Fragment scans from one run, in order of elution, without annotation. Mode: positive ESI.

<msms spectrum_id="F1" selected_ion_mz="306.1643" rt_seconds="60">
<mz>129.0666 132.1035 147.0686 152.0385 157.0859 159.0978 175.0692 176.0605 188.0762 188.1237 197.0067 206.1364 225.1122 228.0543 244.0801 245.0680 262.1005 264.1634 264.9923 267.0501 278.0650 306.1601</mz>
<height>0.19 0.40 0.22 0.20 0.20 0.27 0.28 0.20 0.23 0.23 0.20 0.20 1.00 0.25 0.26 0.22 0.33 0.20 0.19 0.19 0.27 0.40</height>
</msms>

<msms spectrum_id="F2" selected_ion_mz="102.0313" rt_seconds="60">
<mz>78.9307 79.0165 79.0633 84.9543 88.0206 91.0279 93.9298 97.0252 99.9687</mz>
<height>0.10 0.61 0.20 0.19 1.00 0.28 0.13 0.20 0.13</height>
</msms>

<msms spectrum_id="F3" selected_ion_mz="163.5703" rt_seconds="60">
<mz>109.0386 114.0494 118.0435 121.0245 123.0450 127.0352 128.9739 129.0237 129.9885 132.0514 140.0247 140.0418 141.0614 143.0574 145.0913 149.9962 150.0450 150.0621 152.0237 152.0625 152.1661 161.0693</mz>
<height>0.14 0.11 0.11 0.12 0.11 0.13 0.10 0.14 0.10 0.13 0.10 0.11 0.28 0.24 0.08 0.08 0.13 0.15 0.11 0.54 0.09 1.00</height>
</msms>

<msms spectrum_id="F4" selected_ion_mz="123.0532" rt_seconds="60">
<mz>79.0148 82.0193 88.0267 92.0241 100.9561 102.0308 102.1334 106.0050 111.0408 113.0569 118.9903 120.9960 123.0543</mz>
<height>0.21 0.22 0.19 0.06 0.09 0.33 0.06 0.05 0.15 0.18 0.13 0.14 1.00</height>
</msms>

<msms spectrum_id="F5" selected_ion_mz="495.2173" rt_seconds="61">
<mz>187.0377 215.0743 228.1176 239.1409 244.0809 245.0866 262.0991 290.0905 308.1186 337.1031 342.2076 359.2169 362.0023 374.1496 374.2133 375.0684 375.1340 375.1609 406.1319 417.0943 449.2158 450.2238</mz>
<height>0.26 0.29 0.48 0.28 0.93 0.50 0.56 0.55 0.25 0.31 0.25 0.25 0.28 0.70 0.31 0.32 0.25 0.27 0.28 0.25 1.00 0.41</height>
</msms>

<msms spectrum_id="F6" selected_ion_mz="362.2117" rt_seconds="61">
<mz>134.9614 157.0849 158.0852 176.0525 187.0513 195.0978 206.1471 225.1064 228.1199 228.8334 229.1248 230.1117 248.1088 279.0430 287.1060 298.9923 305.1354 315.0639 319.0506 327.0777 345.1519 360.1643</mz>
<height>0.14 0.21 0.14 0.13 0.12 0.13 0.14 0.30 1.00 0.12 0.12 0.12 0.16 0.11 0.16 0.15 0.12 0.14 0.13 0.17 0.13 0.16</height>
</msms>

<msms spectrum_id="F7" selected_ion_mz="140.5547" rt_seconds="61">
<mz>79.0138 82.0251 91.0340 92.0547 95.0480 97.9670 107.0856 117.9549 118.0457 118.9600 126.0255 129.0485 133.9921</mz>
<height>0.53 0.69 1.00 0.79 0.71 0.42 0.50 0.62 0.62 0.19 0.56 0.66 0.99</height>
</msms>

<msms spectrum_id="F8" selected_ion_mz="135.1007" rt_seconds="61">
<mz>106.0071 106.0583 111.0513 113.9687 115.9789 116.0337 116.9562 117.9549 130.9979 135.1039</mz>
<height>0.47 0.53 0.42 0.56 0.49 0.48 0.31 0.26 0.57 1.00</height>
</msms>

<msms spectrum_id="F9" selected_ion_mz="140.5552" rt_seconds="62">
<mz>81.0668 82.0229 85.0974 95.0838 97.0982 97.9652 98.0911 100.0343 113.0548 114.0920 118.0478 122.0426 123.0450 125.0911 127.0038 127.0532 139.0285</mz>
<height>0.74 0.79 0.75 0.44 1.00 0.79 0.70 0.66 0.52 0.61 0.81 0.74 0.86 0.71 0.62 0.84 0.81</height>
</msms>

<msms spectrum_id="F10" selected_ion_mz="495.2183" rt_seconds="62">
<mz>212.1568 214.0669 228.1234 244.0861 262.1018 263.1047 264.1051 280.1079 288.0781 289.1787 290.0954 291.1636 294.0403 309.0555 335.1826 345.1371 374.1429 374.1508 439.1524 449.2146 450.2295 453.2183</mz>
<height>0.18 0.25 0.28 0.49 0.20 0.18 0.17 0.23 0.22 0.20 0.26 0.17 0.16 0.22 0.17 0.18 0.27 0.18 0.17 1.00 0.26 0.23</height>
</msms>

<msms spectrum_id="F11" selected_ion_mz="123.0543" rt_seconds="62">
<mz>81.0775 83.9775 88.0202 92.0623 93.0638 100.0324 104.0105 105.0727 123.0543</mz>
<height>0.19 0.16 0.27 0.17 0.18 0.18 0.14 0.20 1.00</height>
</msms>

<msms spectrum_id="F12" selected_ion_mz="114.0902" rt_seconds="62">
<mz>113.0357 113.0569 113.9641 114.0907 114.1536</mz>
<height>0.17 0.15 0.13 1.00 0.03</height>
</msms>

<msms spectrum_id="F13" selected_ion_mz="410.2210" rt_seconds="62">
<mz>76.0731 102.0569 188.1243 205.0729 206.1042 206.1376 207.0310 207.1262 211.0393 228.1205 229.1315 243.9943 244.0751 257.0407 267.1672 280.0580 319.0329 327.6755 339.6610 356.1531 380.1192 408.1146</mz>
<height>0.12 0.10 0.09 0.13 0.11 1.00 0.10 0.10 0.09 0.21 0.11 0.11 0.11 0.10 0.10 0.11 0.10 0.11 0.11 0.09 0.10 0.12</height>
</msms>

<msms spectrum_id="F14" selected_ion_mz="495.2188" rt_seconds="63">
<mz>88.0361 200.1028 206.1300 214.0734 228.1254 232.0859 233.0769 244.0843 245.0878 262.0959 280.1225 290.0866 292.1120 308.1038 334.1378 347.1590 374.1505 415.2228 433.2596 443.1069 449.2197 451.2336</mz>
<height>0.27 0.25 0.28 0.89 0.51 0.31 0.28 0.75 0.59 0.82 0.30 0.80 0.30 0.32 0.29 0.38 0.35 0.30 0.26 0.26 1.00 0.35</height>
</msms>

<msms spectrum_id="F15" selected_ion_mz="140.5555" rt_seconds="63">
<mz>81.9292 91.0255 97.0610 97.9709 99.0317 109.0428 109.9613 118.0803 121.9569 123.0384 127.0525 128.0219 129.9182 130.0612 132.0525</mz>
<height>0.81 0.88 0.74 0.78 0.39 1.00 0.58 0.43 0.20 0.74 0.75 0.96 0.19 0.61 0.94</height>
</msms>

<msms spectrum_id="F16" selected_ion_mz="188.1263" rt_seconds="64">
<mz>88.0248 91.0549 109.0990 111.0450 116.9240 118.0652 128.9717 132.1028 141.0576 144.0457 144.0802 144.9572 146.0603 147.0655 148.0357 163.9593 165.0672 169.0543 169.0957 174.0697 182.0846 188.1275</mz>
<height>0.25 0.28 0.25 0.27 0.25 0.25 0.28 0.29 0.24 0.24 0.28 0.24 1.00 0.63 0.33 0.24 0.26 0.23 0.42 0.25 0.36 0.58</height>
</msms>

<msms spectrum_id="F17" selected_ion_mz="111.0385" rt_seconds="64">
<mz>78.9997 79.0171 82.0157 88.0024 88.0218 97.0218 99.0066 102.0309 109.0179 109.0345</mz>
<height>1.00 0.75 0.67 0.88 0.91 0.91 0.89 0.74 0.62 0.89</height>
</msms>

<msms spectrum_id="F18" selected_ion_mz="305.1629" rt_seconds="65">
<mz>129.0668 132.0504 132.1007 137.0575 175.0698 186.0459 188.1287 195.0175 196.0750 202.0446 205.9474 223.1017 225.1098 226.1185 228.1169 242.0896 245.0652 252.0812 254.0980 261.0708 278.0631 288.1663</mz>
<height>0.12 0.16 0.11 0.13 0.11 0.12 0.27 0.11 0.18 0.14 0.14 0.12 1.00 0.13 0.18 0.12 0.11 0.12 0.12 0.13 0.12 0.12</height>
</msms>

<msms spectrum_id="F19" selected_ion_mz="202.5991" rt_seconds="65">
<mz>123.1158 129.0510 140.1056 142.0630 145.0724 158.9625 159.9930 160.0634 163.0383 167.0447 170.1068 176.1056 184.0668 184.9906 185.0861 186.1056 188.0644 188.1256 190.2197 194.0404 194.1010 199.0571</mz>
<height>0.89 0.56 0.54 0.87 0.92 0.53 0.56 0.32 0.68 0.59 0.72 1.00 0.58 0.73 0.56 0.56 0.63 0.58 0.72 0.37 0.81 0.58</height>
</msms>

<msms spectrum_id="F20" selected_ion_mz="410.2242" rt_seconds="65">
<mz>129.9887 170.1197 188.0656 189.0672 193.0478 204.0923 206.1382 207.1098 207.1438 209.0695 215.0454 228.1192 237.1174 244.0808 250.1070 251.1152 267.1676 280.0684 327.6795 342.1713 365.1412 368.9771</mz>
<height>0.15 0.14 0.19 0.22 0.16 0.18 1.00 0.14 0.14 0.17 0.18 0.67 0.18 0.18 0.14 0.16 0.19 0.17 0.35 0.20 0.17 0.19</height>
</msms>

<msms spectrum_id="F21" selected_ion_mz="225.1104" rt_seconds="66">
<mz>81.9618 114.0518 117.0189 123.0762 126.0437 127.1095 139.0053 142.0127 149.0970 163.0612 168.0779 178.0363 183.0126 184.9993 188.0766 188.1301 190.0524 194.0943 204.1066 206.1390 214.0717 225.1124</mz>
<height>0.03 0.03 0.03 0.03 0.03 0.03 0.03 0.06 0.03 0.03 0.03 0.05 0.03 0.03 0.03 0.05 0.03 0.04 0.03 0.07 0.04 1.00</height>
</msms>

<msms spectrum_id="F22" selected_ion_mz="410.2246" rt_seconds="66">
<mz>171.1181 185.0077 188.1255 189.1316 206.1388 207.1419 207.1543 208.0033 223.0899 225.1088 228.1214 229.1236 243.2057 251.1532 252.1192 323.2312 348.6890 356.1500 361.0759 364.8524 382.0431 394.1578</mz>
<height>0.18 0.20 0.26 0.19 1.00 0.22 0.41 0.16 0.19 0.24 0.20 0.17 0.17 0.16 0.22 0.18 0.21 0.16 0.17 0.19 0.20 0.18</height>
</msms>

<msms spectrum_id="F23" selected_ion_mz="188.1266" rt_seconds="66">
<mz>102.0511 113.0550 118.0587 119.9804 120.9766 126.0928 129.9661 144.0793 145.9559 146.0603 148.9527 164.9090 167.1014 168.0624 169.0624 169.1219 169.9952 170.0601 170.0965 170.9853 171.0322 188.1297</mz>
<height>0.35 0.40 0.36 0.30 0.56 0.45 0.28 0.35 0.28 0.90 0.36 0.28 0.30 0.38 0.36 0.33 0.28 0.40 0.40 0.29 0.30 1.00</height>
</msms>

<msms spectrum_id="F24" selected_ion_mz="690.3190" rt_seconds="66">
<mz>214.0758 228.1207 244.0810 262.0993 277.0789 293.0690 298.0799 300.0710 301.1407 347.1743 374.1500 399.0487 449.2129 450.2246 485.1969 486.2043 487.5287 488.1353 494.5895 513.2005 582.2024 635.8377</mz>
<height>0.22 0.22 0.48 0.28 0.21 0.24 0.36 0.21 0.21 0.24 0.94 0.23 0.45 0.33 1.00 0.22 0.28 0.29 0.28 0.26 0.23 0.23</height>
</msms>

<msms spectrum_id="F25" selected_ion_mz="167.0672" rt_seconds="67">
<mz>74.9094 84.9618 95.0501 120.0780 121.0817 121.9725 125.9854 130.9344 131.9750 132.0001 137.0203 139.0385 143.9947 144.9838 146.9362 149.0085 149.0604 152.0289 158.0830 163.0294 165.0495 167.0661</mz>
<height>0.31 0.20 0.22 0.68 0.14 0.25 0.66 0.31 0.36 0.27 0.17 0.32 0.35 0.33 0.23 0.32 0.28 0.28 0.32 0.28 0.34 1.00</height>
</msms>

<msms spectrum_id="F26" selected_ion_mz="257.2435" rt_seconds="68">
<mz>83.9757 89.0567 103.0789 120.0478 136.1200 137.0247 137.0946 142.0224 144.0146 165.0902 167.1397 185.9778 187.0242 190.0959 194.0872 200.0774 227.1116 239.1379 240.9943 247.0598 251.0045 253.0708</mz>
<height>0.55 0.92 0.74 0.79 0.51 0.62 0.99 0.73 0.55 0.73 0.67 0.51 0.79 0.79 0.53 0.63 0.77 1.00 0.75 0.71 0.63 0.55</height>
</msms>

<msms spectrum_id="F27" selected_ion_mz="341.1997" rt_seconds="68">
<mz>111.0429 181.0815 183.0956 200.9990 206.0814 207.0969 225.1065 228.1218 229.1200 229.1587 230.9699 266.0948 274.0621 282.9765 284.9855 295.1437 298.0330 299.1679 300.1602 301.0677 307.0645 332.2233</mz>
<height>0.17 0.17 0.43 0.14 0.15 0.15 0.18 1.00 0.21 0.09 0.11 0.18 0.23 0.14 0.12 0.16 0.14 0.14 0.17 0.15 0.13 0.11</height>
</msms>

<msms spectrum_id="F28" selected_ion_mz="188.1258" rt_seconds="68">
<mz>76.0384 97.9690 114.0835 118.0608 125.0911 125.9725 137.0620 138.8151 141.1249 141.9964 143.9907 144.0777 145.9533 146.0606 151.0730 156.0275 162.0079 170.0572 170.1218 176.1053 177.0707 188.1288</mz>
<height>0.30 0.32 0.27 0.27 0.28 0.31 0.28 0.27 0.29 0.26 0.30 0.54 0.25 1.00 0.29 0.28 0.33 0.29 0.34 0.39 0.26 0.26</height>
</msms>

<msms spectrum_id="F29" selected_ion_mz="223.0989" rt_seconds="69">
<mz>97.1002 97.9651 113.9603 120.0784 132.0823 132.0983 141.0588 141.9586 142.0201 148.9695 166.0865 169.0207 177.0992 183.1006 183.9991 188.1336 198.9502 203.0641 204.0892 205.0371 216.1206 223.0988</mz>
<height>0.26 0.20 0.16 0.23 0.29 0.16 0.31 0.20 0.22 0.21 0.27 0.16 0.23 0.25 0.19 0.16 0.15 0.28 0.14 0.22 0.14 1.00</height>
</msms>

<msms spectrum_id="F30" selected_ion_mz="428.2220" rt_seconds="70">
<mz>132.9850 157.1034 165.0877 183.0985 205.0970 206.1301 223.0955 225.0797 225.1115 227.0727 228.1199 229.1191 233.0830 239.0549 251.0992 267.0567 267.1511 282.1804 328.1838 332.2126 342.0090 390.1530</mz>
<height>0.22 0.20 0.16 0.20 0.18 0.20 0.16 0.18 0.52 0.17 1.00 0.23 0.17 0.23 0.18 0.17 0.31 0.18 0.17 0.21 0.16 0.19</height>
</msms>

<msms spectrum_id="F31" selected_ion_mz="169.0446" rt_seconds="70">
<mz>97.0983 99.0773 99.9787 107.9607 110.0824 110.9821 124.0849 126.0390 128.0165 133.9576 137.0598 138.0588 148.1060 149.9890 151.0708 152.9528 157.0261 167.0652 169.0437</mz>
<height>0.40 0.52 0.39 0.48 0.39 0.57 0.23 0.45 0.53 0.34 0.46 0.17 0.48 0.47 0.49 0.42 0.32 0.74 1.00</height>
</msms>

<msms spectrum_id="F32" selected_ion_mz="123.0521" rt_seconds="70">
<mz>79.0175 88.0174 89.0230 91.0246 92.0299 98.0301 99.1090 100.0299 102.0295 111.0376 120.0283 123.0547</mz>
<height>0.18 0.12 0.17 0.15 0.10 0.17 0.09 0.16 0.20 0.22 0.19 1.00</height>
</msms>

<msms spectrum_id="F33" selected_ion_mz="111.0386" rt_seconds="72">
<mz>79.0159 82.0157 83.0427 86.8654 87.0056 87.9987 88.0221 90.0059 91.0265 92.9486 96.0129 97.0266 99.0119 100.0285 102.0351 109.0158 111.0408</mz>
<height>0.53 0.60 0.39 0.38 0.71 0.22 0.55 0.61 1.00 0.43 0.63 0.55 0.48 0.65 0.67 0.41 0.45</height>
</msms>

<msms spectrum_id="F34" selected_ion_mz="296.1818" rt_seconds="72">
<mz>133.0492 135.1164 175.1375 181.0923 182.8293 183.0986 184.1005 187.1685 190.9778 193.0185 196.0637 207.0655 221.2267 229.0714 235.9968 239.2365 241.0098 255.2634 261.0673 271.9641 276.1517 277.1845</mz>
<height>0.29 0.34 0.27 0.26 0.30 1.00 0.29 0.28 0.26 0.26 0.27 0.28 0.30 0.30 0.28 0.31 0.28 0.28 0.41 0.32 0.28 0.39</height>
</msms>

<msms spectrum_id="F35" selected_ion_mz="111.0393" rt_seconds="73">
<mz>88.0007 91.0247 97.0253 97.1317 98.0085 99.0090 99.9549 100.0302 100.9482</mz>
<height>0.74 0.83 1.00 0.27 0.87 0.82 0.49 0.73 0.62</height>
</msms>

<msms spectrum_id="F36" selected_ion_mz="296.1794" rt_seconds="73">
<mz>86.0955 97.0591 136.0714 143.1039 178.0840 183.0991 183.1310 184.1007 185.1186 195.0981 214.0513 228.1196 229.0505 257.2494 262.1169 264.1767 265.1156 273.0913 275.0484 275.2531 279.1393 285.1975</mz>
<height>0.32 0.36 0.53 0.28 0.25 1.00 0.31 0.30 0.27 0.31 0.25 0.26 0.36 0.31 0.28 0.34 0.30 0.27 0.30 0.27 0.32 0.25</height>
</msms>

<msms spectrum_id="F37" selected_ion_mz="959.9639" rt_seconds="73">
<mz>183.0977 272.0826 299.1408 409.8712 433.3791 466.9560 486.9925 501.1705 533.5837 543.1610 586.2573 618.9732 655.4631 705.4495 721.1562 724.6558 727.0258 738.9931 838.0644 882.0160 934.9610 959.9724</mz>
<height>0.41 0.41 0.45 0.28 0.53 0.36 0.28 0.32 0.37 0.51 0.38 0.41 0.40 0.29 0.41 0.44 0.30 0.40 0.34 0.32 0.32 1.00</height>
</msms>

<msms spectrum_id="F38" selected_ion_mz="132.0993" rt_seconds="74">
<mz>86.0974 93.0025 98.9605 100.0126 111.0221 111.8961 112.9682 113.0613 113.9624 114.0623 114.0985 115.0934 116.0718 118.0497 120.0501 121.0225 124.0872 126.9659 127.0354 132.0984</mz>
<height>0.64 0.36 0.37 0.46 0.57 0.10 0.46 0.50 0.49 0.50 0.65 0.46 0.92 0.66 0.97 0.67 0.19 0.32 0.61 1.00</height>
</msms>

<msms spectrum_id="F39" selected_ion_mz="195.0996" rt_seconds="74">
<mz>109.0991 128.0158 129.0397 133.0847 135.0541 136.0738 136.0969 146.0737 149.0595 151.0953 154.0823 155.0870 167.0215 168.0365 172.0017 172.0382 177.0047 180.1296 181.9747 183.1310 191.0165 195.0958</mz>
<height>0.35 0.40 0.37 0.73 0.24 0.69 0.41 0.38 0.33 0.39 0.27 0.34 0.29 0.29 0.29 0.43 0.29 0.48 0.27 0.38 0.29 1.00</height>
</msms>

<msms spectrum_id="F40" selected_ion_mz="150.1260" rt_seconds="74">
<mz>78.0685 84.9606 88.0156 99.0080 110.0036 110.0679 115.0743 121.0269 126.9682 126.9995 127.1656 128.0159 130.9731 132.0018 132.0550 133.8265 135.1042 139.0616 150.1267</mz>
<height>0.03 0.03 0.03 0.04 0.04 0.01 0.03 0.03 0.03 0.03 0.02 0.03 0.02 0.12 0.02 0.01 0.07 0.04 1.00</height>
</msms>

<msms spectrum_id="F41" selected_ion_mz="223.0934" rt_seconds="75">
<mz>75.9413 99.0417 120.0798 134.9432 135.0102 144.0793 146.0810 149.0134 157.9704 159.9722 166.0907 167.0911 177.0392 179.1187 183.1041 190.0688 196.0612 200.0468 205.0915 214.0747 214.0980 223.0965</mz>
<height>0.46 0.59 1.00 0.60 0.45 0.44 0.46 0.45 0.44 0.56 0.47 0.65 0.42 0.55 0.42 0.43 0.41 0.59 0.52 0.42 0.58 0.47</height>
</msms>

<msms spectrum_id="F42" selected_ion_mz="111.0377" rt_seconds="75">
<mz>78.9956 80.9809 87.0067 88.0194 92.0071 96.0052 97.0062 97.0233 97.0847 99.0129 100.0146 100.0348 100.0923 101.0343 101.0503 102.0310 103.0225 106.9499 107.0117 109.0201 109.0388 111.0389</mz>
<height>0.59 0.42 0.57 0.54 0.62 0.42 0.43 0.68 0.21 1.00 0.64 0.64 0.18 0.16 0.09 0.60 0.46 0.38 0.68 0.49 0.53 0.79</height>
</msms>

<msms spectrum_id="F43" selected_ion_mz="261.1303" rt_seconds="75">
<mz>114.0879 128.9855 132.0976 143.1063 167.0036 168.0185 180.0843 183.0980 198.1062 203.0616 206.1446 216.0506 217.0435 218.9388 220.9932 225.1158 239.0491 240.1211 243.0009 244.1253 250.0221 261.1281</mz>
<height>0.19 0.26 0.19 0.21 0.22 0.19 0.20 0.29 0.25 0.19 0.25 0.21 0.19 0.19 0.27 0.19 0.22 0.19 0.20 0.30 0.28 1.00</height>
</msms>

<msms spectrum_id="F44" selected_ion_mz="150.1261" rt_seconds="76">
<mz>84.9581 97.9888 104.0055 110.0073 112.0752 119.0166 126.9944 128.0153 131.9109 132.0019 132.1419 134.0937 135.0992 136.1086 139.0522 141.0282 146.0256 150.1269</mz>
<height>0.05 0.03 0.03 0.06 0.02 0.04 0.04 0.07 0.01 0.15 0.02 0.04 0.10 0.04 0.04 0.01 0.03 1.00</height>
</msms>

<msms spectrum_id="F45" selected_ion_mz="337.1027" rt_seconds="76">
<mz>160.9687 166.0841 183.1031 188.0683 204.0582 223.0945 224.0957 245.0650 257.0858 268.0662 277.0689 279.1898 291.2014 293.2461 294.2251 296.1228 319.1927 321.2126 331.2233 335.1722 335.2233 337.0987</mz>
<height>0.36 0.34 0.46 0.31 0.41 0.43 0.41 0.34 0.52 0.39 0.38 0.38 0.49 0.37 0.32 0.58 0.43 0.40 0.32 0.96 0.55 1.00</height>
</msms>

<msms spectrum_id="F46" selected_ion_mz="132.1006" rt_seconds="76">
<mz>86.0900 87.1049 90.9772 111.0158 112.0162 112.9873 113.0592 113.9638 115.0743 116.9306 120.0305 123.0231</mz>
<height>0.26 0.71 0.34 0.55 0.59 0.43 0.40 1.00 0.36 0.42 0.62 0.70</height>
</msms>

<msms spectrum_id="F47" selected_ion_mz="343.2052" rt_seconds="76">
<mz>99.0080 105.1178 115.0849 165.1006 174.0148 181.0497 183.0475 183.0988 184.1019 199.0964 203.0700 227.0939 228.1257 231.0519 233.0894 239.0675 244.9905 248.8559 301.1476 320.0153 320.9523 325.2918</mz>
<height>0.22 0.25 0.26 0.26 0.18 0.24 0.17 1.00 0.20 0.22 0.25 0.28 0.24 0.23 0.18 0.17 0.17 0.19 0.19 0.21 0.20 0.21</height>
</msms>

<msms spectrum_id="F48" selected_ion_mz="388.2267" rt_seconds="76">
<mz>157.0811 167.1062 183.0992 185.0130 199.0234 199.0964 203.0218 228.1183 229.1170 230.0939 231.0943 240.0347 247.0351 273.9142 329.0211 335.0630 341.1523 350.0466 359.1346 359.2515 371.1824 386.0680</mz>
<height>0.30 0.24 0.24 0.31 0.29 0.24 0.27 1.00 0.31 0.23 0.30 0.40 0.23 0.33 0.29 0.26 0.26 0.29 0.24 0.24 0.28 0.26</height>
</msms>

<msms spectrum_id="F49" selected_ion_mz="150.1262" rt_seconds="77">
<mz>81.0883 110.0075 110.0365 112.9512 113.9433 117.0360 127.0129 128.0240 132.0060 132.9690 133.0057 135.1003 136.1085 138.0448 138.9794 139.0154 139.1226 140.0608 143.1086 146.9698 147.0567 150.1270</mz>
<height>0.03 0.02 0.04 0.03 0.04 0.05 0.04 0.04 0.11 0.03 0.04 0.05 0.03 0.04 0.01 0.02 0.01 0.03 0.03 0.03 0.05 1.00</height>
</msms>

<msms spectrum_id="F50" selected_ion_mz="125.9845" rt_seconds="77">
<mz>84.9587 85.0626 88.0174 97.9884 100.9922 106.0318 107.0878 109.0658 110.9738 112.0372 124.0539</mz>
<height>1.00 0.28 0.20 0.22 0.24 0.26 0.16 0.19 0.10 0.21 0.30</height>
</msms>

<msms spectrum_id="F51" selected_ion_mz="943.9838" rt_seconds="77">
<mz>135.0032 250.0565 309.9347 341.0272 427.8942 475.0500 485.2371 547.5901 549.0208 555.9770 568.8620 624.6852 635.3253 666.0167 679.7853 717.0784 736.5223 753.9077 788.0123 789.9856 875.0784 875.9911</mz>
<height>0.62 0.42 0.58 1.00 0.61 0.48 0.73 0.43 0.53 0.73 0.49 0.76 0.62 0.71 0.43 0.60 0.85 0.49 0.42 0.51 0.57 0.52</height>
</msms>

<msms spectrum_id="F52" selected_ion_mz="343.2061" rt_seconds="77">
<mz>157.0785 163.0726 177.0629 181.0737 182.1599 183.0972 191.0219 194.0153 199.0598 211.0453 225.0500 225.9047 225.9914 235.0654 246.9912 250.9795 255.1427 275.0153 286.0922 291.1028 295.0653 326.1860</mz>
<height>0.19 0.22 0.20 0.20 0.18 1.00 0.18 0.18 0.22 0.21 0.23 0.17 0.20 0.27 0.18 0.21 0.19 0.18 0.17 0.19 0.20 0.22</height>
</msms>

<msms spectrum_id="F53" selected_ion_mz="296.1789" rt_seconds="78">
<mz>81.0722 114.0921 123.1114 135.0032 167.1115 183.0987 184.1022 185.1077 212.0497 213.1902 219.0918 228.1207 238.9996 239.0797 240.9234 245.1087 253.9520 257.2420 275.2299 279.0533 279.2262 290.0850</mz>
<height>0.16 0.29 0.23 0.18 0.20 1.00 0.28 0.24 0.17 0.29 0.27 0.22 0.24 0.17 0.31 0.21 0.22 0.15 0.22 0.26 0.20 0.17</height>
</msms>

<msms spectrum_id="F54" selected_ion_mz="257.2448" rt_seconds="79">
<mz>95.0500 121.0597 125.0579 125.0935 125.9810 150.1306 159.1331 171.0347 179.0654 180.0895 197.0321 199.0964 210.0663 213.0479 215.0629 216.1178 217.9973 230.8553 233.9378 239.1470 243.0070 257.2482</mz>
<height>0.43 0.30 0.37 0.39 0.31 0.41 0.44 0.31 0.30 0.45 0.43 0.28 0.53 0.37 0.38 0.40 0.45 0.59 0.39 0.51 0.36 1.00</height>
</msms>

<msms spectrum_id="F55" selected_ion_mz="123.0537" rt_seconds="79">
<mz>82.0230 88.0231 95.0927 97.0454 102.0310 104.0034 115.0401 123.0546</mz>
<height>0.09 0.20 0.17 0.18 0.36 0.20 0.22 1.00</height>
</msms>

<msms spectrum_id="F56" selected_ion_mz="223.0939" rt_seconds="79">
<mz>81.0723 107.0940 120.0792 121.0926 134.9986 137.0925 157.9804 159.9627 166.0850 174.0725 177.0999 181.0764 182.9425 182.9721 183.0951 195.9246 198.9560 200.1311 204.0866 205.1032 221.0375 223.0901</mz>
<height>0.19 0.20 0.29 0.30 0.25 0.23 0.25 0.25 0.25 0.30 0.27 0.34 0.15 0.23 0.22 0.31 0.21 0.25 0.23 0.29 0.23 1.00</height>
</msms>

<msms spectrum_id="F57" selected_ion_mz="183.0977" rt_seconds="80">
<mz>85.1049 86.1066 93.0725 97.9679 99.0417 113.9594 114.9568 123.0165 127.9742 131.0164 137.0948 140.0514 140.9644 141.9574 143.0753 152.0583 155.0647 159.0553 159.9702 167.0031 170.0964 183.0986</mz>
<height>0.03 0.03 0.03 0.09 0.03 0.04 0.03 0.03 0.06 0.03 0.03 0.03 0.03 0.08 0.03 0.03 0.03 0.04 0.12 0.03 0.03 1.00</height>
</msms>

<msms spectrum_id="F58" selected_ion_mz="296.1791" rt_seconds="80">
<mz>85.0975 105.0708 113.0169 114.0879 136.0721 176.0052 177.1610 183.0971 184.0962 185.1078 194.0875 220.9872 229.1289 252.1096 256.1803 257.0602 257.2455 264.0958 267.0505 273.1176 273.9406 280.1417</mz>
<height>0.18 0.21 0.17 0.21 0.21 0.27 0.29 1.00 0.18 0.16 0.15 0.16 0.16 0.18 0.23 0.22 0.23 0.21 0.21 0.21 0.16 0.23</height>
</msms>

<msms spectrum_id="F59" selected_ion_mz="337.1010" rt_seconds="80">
<mz>144.9861 151.0097 155.0225 175.0323 177.0497 181.0898 183.1041 201.1008 205.0658 205.0972 216.0506 217.0668 220.1477 224.1314 225.0620 264.1055 279.0169 282.8597 290.0885 311.0851 312.1285 337.1061</mz>
<height>0.29 0.31 0.24 0.30 0.26 0.33 0.28 0.25 0.41 0.27 0.30 0.28 0.28 0.46 0.33 0.30 0.27 0.28 0.27 0.24 0.36 1.00</height>
</msms>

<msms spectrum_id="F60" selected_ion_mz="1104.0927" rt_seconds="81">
<mz>181.0898 183.0975 184.1127 185.1132 292.9428 439.1113 623.8749 751.3746 774.8995 780.5886 791.8051 876.0151 882.4831 943.9944 964.4613 981.4772 981.9448 1016.0439 1029.0331 1040.9614 1065.0048 1079.7797</mz>
<height>0.19 1.00 0.13 0.12 0.10 0.07 0.08 0.08 0.07 0.08 0.10 0.10 0.08 0.09 0.07 0.10 0.08 0.09 0.11 0.10 0.07 0.09</height>
</msms>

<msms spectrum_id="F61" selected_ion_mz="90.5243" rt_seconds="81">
<mz>79.0183 83.0028 88.0006 88.0236</mz>
<height>1.00 0.08 0.29 0.30</height>
</msms>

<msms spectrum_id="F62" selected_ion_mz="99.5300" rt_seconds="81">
<mz>81.0005 87.0009 88.0193 91.0303 97.0083 97.0296 98.0143</mz>
<height>0.42 0.99 0.91 0.64 0.87 1.00 0.81</height>
</msms>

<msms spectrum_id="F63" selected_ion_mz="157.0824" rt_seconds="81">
<mz>88.9760 106.9869 110.0720 123.0779 136.0434 139.0709 147.0229 153.9661 154.0452 157.0826</mz>
<height>0.13 0.12 0.18 0.09 0.13 0.11 0.05 0.13 0.15 1.00</height>
</msms>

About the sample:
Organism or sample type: Homo sapiens
MS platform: maXis
Method: maXis Impact, ESI positive
Extract: ethanol-water (1:1)
Time: 4 months after first collection (Time2)
Material: hand skin swab
Project: Trace detection 10 volunteers 4 months later Time2
